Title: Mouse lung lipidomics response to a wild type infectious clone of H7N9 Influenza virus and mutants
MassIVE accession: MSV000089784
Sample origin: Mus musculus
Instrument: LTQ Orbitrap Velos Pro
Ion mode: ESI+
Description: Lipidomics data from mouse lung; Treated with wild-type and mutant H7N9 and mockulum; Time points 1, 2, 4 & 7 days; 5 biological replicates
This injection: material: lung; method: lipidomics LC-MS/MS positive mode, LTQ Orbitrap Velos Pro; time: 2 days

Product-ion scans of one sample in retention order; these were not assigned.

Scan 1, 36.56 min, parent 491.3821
402.9860;152
445.2560;135
446.3691;1000
473.3797;140

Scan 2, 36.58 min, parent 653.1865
415.0519;375
447.1271;823
468.4323;351
548.6602;250
595.3661;395
597.3149;261
608.5848;348
634.4658;482
635.4780;1000
637.1854;611

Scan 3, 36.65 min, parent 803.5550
184.0723;389
207.1822;48
219.1732;1000
220.1765;759
221.1797;172
338.2693;48
471.2198;47
615.0094;57
691.5165;57
719.7518;58

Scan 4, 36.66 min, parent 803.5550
203.0350;65
204.1273;51
219.0844;1000
220.0787;670
221.0563;194
729.5403;50
730.5063;162
785.5797;174
786.5052;563

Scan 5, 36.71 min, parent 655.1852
490.1638;607
504.2434;467
549.4271;254
550.3248;247
574.5170;333
591.7914;266
595.2964;261
637.5281;1000
638.3672;330
639.1025;417

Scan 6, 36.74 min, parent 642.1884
281.0489;323
283.0518;163
297.0739;288
299.0986;278
355.0201;566
371.1315;555
445.1321;354
593.0447;1000
597.2160;327
607.2075;178

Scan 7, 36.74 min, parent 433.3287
85.1018;232
99.1039;110
127.0730;426
141.0856;512
149.0021;215
275.0734;1000
289.1298;870
293.1776;146
307.1770;119

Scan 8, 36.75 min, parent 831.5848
203.0902;67
204.1568;47
219.1290;1000
220.1150;613
221.1394;180
646.6665;53
813.6503;72

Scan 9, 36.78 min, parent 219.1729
135.0793;274
145.0930;453
163.1451;565
173.1890;135
177.2175;181
177.9523;298
201.1346;467
202.0007;521
203.1212;1000
203.9280;128

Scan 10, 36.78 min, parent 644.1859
299.0659;193
355.0630;203
356.0833;196
357.0594;339
371.1489;211
373.1187;321
447.1279;275
595.2019;1000
599.2003;248
609.2231;185

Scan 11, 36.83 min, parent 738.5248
375.2484;507
597.4943;487
602.5944;267
640.6035;296
647.4872;184
675.4690;495
680.4954;281
693.3577;517
720.4840;1000
721.4478;462

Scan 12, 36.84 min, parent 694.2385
550.6191;87
551.5414;165
620.7681;84
621.4843;1000
631.6356;423
634.1415;170
649.5647;301
675.6200;158
676.6860;319
677.6301;148
